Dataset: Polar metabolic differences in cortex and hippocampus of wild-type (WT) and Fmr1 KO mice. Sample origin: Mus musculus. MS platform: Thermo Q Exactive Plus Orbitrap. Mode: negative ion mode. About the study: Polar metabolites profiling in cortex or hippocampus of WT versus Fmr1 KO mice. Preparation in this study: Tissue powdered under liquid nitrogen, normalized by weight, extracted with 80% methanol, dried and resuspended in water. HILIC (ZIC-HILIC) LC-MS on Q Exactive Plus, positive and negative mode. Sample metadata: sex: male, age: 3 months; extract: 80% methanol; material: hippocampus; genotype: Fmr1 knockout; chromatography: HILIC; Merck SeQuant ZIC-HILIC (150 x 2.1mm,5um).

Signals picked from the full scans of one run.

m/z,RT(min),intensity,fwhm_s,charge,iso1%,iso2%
171.066,9.45,2.4e5,7,-,-,-
91.029,9.45,2.3e5,7,-,-,-
229.083,9.45,2.3e5,17,1,12,-
120.055,9.45,2.3e5,9,-,-,-
260.089,9.45,1.8e5,18,-,-,-
89.026,9.45,1.6e5,10,-,-,-
105.045,9.45,1.6e5,9,-,-,-
695.087,9.45,1.6e5,17,-,-,-
310.010,9.45,1.3e5,6,-,-,-
108.019,9.45,1.2e5,4,-,-,-
100.039,9.45,7.2e4,10,-,-,-
303.013,9.46,8.5e4,9,-,-,-
87.007,9.48,7.7e5,6,-,-,-
207.014,9.48,6.5e5,28,1,10,-
379.028,9.48,2.8e5,13,-,-,-
228.028,9.48,2.2e5,19,-,-,-
421.039,9.48,2.0e5,7,1,20,-
166.053,9.48,1.7e5,31,-,-,-
377.013,9.48,1.7e5,14,-,-,-
217.989,9.48,1.5e5,16,-,-,-
159.102,9.48,7.9e4,13,-,-,-
421.006,9.48,4.8e5,11,-,-,-
257.114,9.48,1.8e5,16,-,-,-
518.041,9.48,8.7e4,9,-,-,-
285.927,9.48,8.3e4,18,-,-,-
437.034,9.48,6.8e4,11,-,-,-
111.008,9.50,2.5e5,52,-,-,-
165.040,9.50,2.2e5,40,-,-,-
259.013,9.50,1.4e5,12,-,-,-
129.055,9.50,1.1e5,33,-,-,-
429.020,9.50,8.7e4,9,-,-,-
215.128,9.50,6.8e4,7,-,-,-
347.061,9.51,1.0e5,14,-,-,-
347.023,9.51,8.7e4,10,-,-,-
488.059,9.52,6.5e5,13,1,13,-
140.015,9.52,2.4e5,13,-,-,-
173.008,9.52,1.5e5,17,-,-,-
307.007,9.52,1.1e5,16,-,-,-
643.117,9.52,9.9e4,17,1,35,-
325.078,9.52,8.5e4,20,-,-,-
91.039,9.52,7.8e4,11,-,-,-
213.185,9.52,7.1e4,6,-,-,-
459.031,9.53,2.8e5,11,1,10,-
388.065,9.53,1.0e5,10,-,-,-
240.018,9.55,5.8e5,13,1,10,7
253.050,9.55,3.9e5,31,-,-,-
267.073,9.55,3.9e5,18,1,13,-
577.059,9.55,2.5e5,17,1,19,-
231.027,9.55,2.2e5,13,-,-,-
141.008,9.55,1.9e5,17,-,-,-
91.021,9.55,1.3e5,31,-,-,-
192.022,9.55,1.2e5,17,-,-,-
118.950,9.55,9.3e4,11,-,-,-
156.066,9.55,8.6e4,17,-,-,-
314.019,9.55,7.2e4,19,-,-,-
259.971,9.55,2.8e5,13,-,-,-
297.955,9.55,1.7e5,13,-,-,-
173.015,9.57,5.8e5,20,-,-,-
121.040,9.57,5.0e5,54,-,-,-
269.091,9.57,1.3e5,15,-,-,-
95.979,9.57,1.2e5,33,-,-,-
463.064,9.57,1.1e5,16,-,-,-
684.014,9.57,8.9e4,13,-,-,-
379.008,9.57,8.8e4,10,-,-,-
97.149,9.57,8.6e4,6,-,-,-
370.031,9.57,8.5e4,14,-,-,-
238.001,9.57,6.9e4,6,-,-,-
357.948,9.58,1.3e5,14,-,-,-
316.034,9.58,1.2e5,10,-,-,-
279.945,9.58,7.0e4,13,-,-,-
813.959,9.60,2.2e5,9,-,-,-
476.985,9.60,2.2e5,13,-,-,-
96.974,9.60,2.0e5,6,-,-,-
618.004,9.60,1.7e5,8,-,-,-
231.016,9.60,1.7e5,18,-,-,-
373.102,9.60,1.5e5,9,-,-,-
83.012,9.60,1.1e5,20,-,-,-
463.114,9.60,9.7e4,17,-,-,-
116.034,9.60,7.6e4,9,-,-,-
280.036,9.60,7.6e4,18,-,-,-
670.093,9.60,7.6e4,12,-,-,-
227.032,9.60,7.2e4,11,-,-,-
241.030,9.60,7.0e4,13,-,-,-
357.935,9.60,6.9e4,13,-,-,-
259.958,9.60,6.8e4,3,-,-,-
233.078,9.60,2.5e5,27,-,-,-
377.922,9.60,1.3e5,13,-,-,-
500.931,9.60,9.5e4,14,-,-,-
254.913,9.62,8.1e5,18,-,-,-
335.966,9.62,7.7e5,11,-,-,-
715.982,9.62,2.5e5,11,-,-,-
176.926,9.62,2.2e5,10,-,-,-
136.948,9.62,1.6e5,13,-,-,-
201.051,9.62,1.5e5,7,-,-,-
542.994,9.62,1.4e5,13,1,21,-
327.992,9.62,1.4e5,13,-,-,-
175.946,9.62,1.1e5,9,-,-,-
382.135,9.62,7.9e4,21,-,-,-
324.049,9.62,7.2e4,20,-,-,-
391.885,9.62,7.0e4,7,-,-,-
88.996,9.62,6.7e4,17,-,-,-
480.113,9.62,8.1e4,18,1,21,-
574.962,9.64,5.5e5,10,-,-,-
143.107,9.64,3.8e5,47,-,-,-
288.997,9.64,2.2e5,12,-,-,-
672.939,9.65,6.2e5,9,1,7,5
444.033,9.65,1.1e5,24,-,-,-
424.966,9.65,8.6e4,13,-,-,-
433.943,9.67,8.2e5,12,-,-,-
209.030,9.67,4.1e5,24,-,-,-
138.979,9.67,2.6e5,17,-,-,-
195.950,9.67,2.6e5,17,-,-,-
770.917,9.67,1.6e5,10,-,-,-
177.011,9.67,1.6e5,16,-,-,-
115.039,9.67,1.3e5,18,-,-,-
195.034,9.67,1.3e5,16,-,-,-
259.013,9.67,1.2e5,10,-,-,-
221.983,9.67,8.1e4,14,-,-,-
686.123,9.67,1.6e5,21,-,-,-
194.936,9.69,5.7e5,10,-,-,-
194.953,9.69,5.0e5,14,-,-,-
629.897,9.69,2.0e5,10,-,-,-
135.049,9.69,1.7e5,37,-,-,-
140.976,9.69,1.6e5,13,-,-,-
299.027,9.69,1.4e5,16,-,-,-
455.912,9.69,1.3e5,14,-,-,-
276.084,9.69,1.3e5,10,-,-,-
396.115,9.69,1.2e5,19,-,-,-
555.866,9.69,1.1e5,14,-,-,-
240.038,9.69,9.7e4,14,-,-,-
328.993,9.69,9.0e4,4,-,-,-
245.114,9.69,8.8e4,11,-,-,-
359.912,9.69,8.1e4,14,-,-,-
228.062,9.69,7.8e4,16,-,-,-
457.889,9.70,3.5e5,14,1,17,-
216.928,9.71,7.9e5,21,-,-,-
531.920,9.71,7.1e5,11,-,-,-
390.901,9.71,5.9e5,14,-,-,-
96.937,9.71,4.0e5,10,-,-,-
96.977,9.71,3.6e5,11,-,-,-
198.917,9.71,3.5e5,21,-,-,-
96.962,9.71,3.5e5,13,-,-,-
294.928,9.71,1.6e5,14,-,-,-
601.139,9.71,1.4e5,20,-,-,-
246.073,9.71,1.3e5,22,-,-,-
113.023,9.71,9.7e4,6,-,-,-
235.170,9.71,8.0e4,4,-,-,-
367.065,9.72,1.1e5,16,-,-,-
517.998,9.72,9.5e4,13,-,-,-
412.870,9.74,4.9e5,15,-,-,-
97.972,9.74,3.0e5,18,-,-,-
231.135,9.74,2.6e5,16,-,-,-
123.044,9.74,2.3e5,270,-,-,-
381.084,9.74,2.2e5,13,-,-,-
404.053,9.74,1.5e5,23,-,-,-
160.929,9.74,1.3e5,10,-,-,-
308.978,9.74,1.1e5,11,-,-,-
448.911,9.74,1.0e5,15,-,-,-
308.058,9.74,1.0e5,22,-,-,-
577.038,9.74,8.6e4,11,-,-,-
314.906,9.74,5.5e5,17,-,-,-
356.999,9.76,7.8e5,21,1,9,-
133.006,9.76,3.8e5,18,-,-,-
103.002,9.76,2.6e5,17,-,-,-
723.913,9.76,2.5e5,16,-,-,-
177.939,9.76,2.1e5,20,-,-,-
78.963,9.76,2.1e5,9,-,-,-
479.061,9.76,1.5e5,14,-,-,-
243.044,9.76,1.4e5,7,-,-,-
176.920,9.76,1.2e5,9,-,-,-
330.870,9.76,1.1e5,6,-,-,-
255.913,9.76,6.8e4,4,-,-,-
436.828,9.77,7.8e4,14,-,-,-
413.871,9.77,7.2e4,14,-,-,-
303.095,9.77,6.9e4,18,-,-,-
78.960,9.79,6.5e5,10,-,-,-
316.869,9.79,3.3e5,14,1,6,-
241.012,9.79,2.1e5,14,-,-,-
412.883,9.79,2.0e5,14,-,-,-
314.893,9.79,2.0e5,15,1,9,-
398.886,9.79,1.9e5,13,-,-,-
416.842,9.79,1.4e5,8,-,-,-
82.028,9.79,1.3e5,4,-,-,-
133.003,9.79,1.2e5,7,-,-,-
488.878,9.79,1.2e5,14,-,-,-
610.800,9.79,1.2e5,13,-,-,-
233.154,9.79,9.8e4,13,-,-,-
228.205,9.79,9.1e4,8,-,-,-
146.024,9.79,8.6e4,17,-,-,-
475.990,9.79,8.2e4,4,-,-,-
330.880,9.79,7.3e4,16,-,-,-
416.851,9.79,8.7e4,14,-,-,-
187.097,9.81,7.4e5,186,-,-,-
131.034,9.81,4.9e5,41,-,-,-
72.992,9.81,3.7e5,9,-,-,-
364.065,9.81,3.2e5,13,-,-,-
261.038,9.81,2.6e5,16,1,6,-
216.916,9.81,1.6e5,13,-,-,-
603.966,9.81,9.1e4,18,-,-,-
141.091,9.81,8.6e4,8,-,-,-
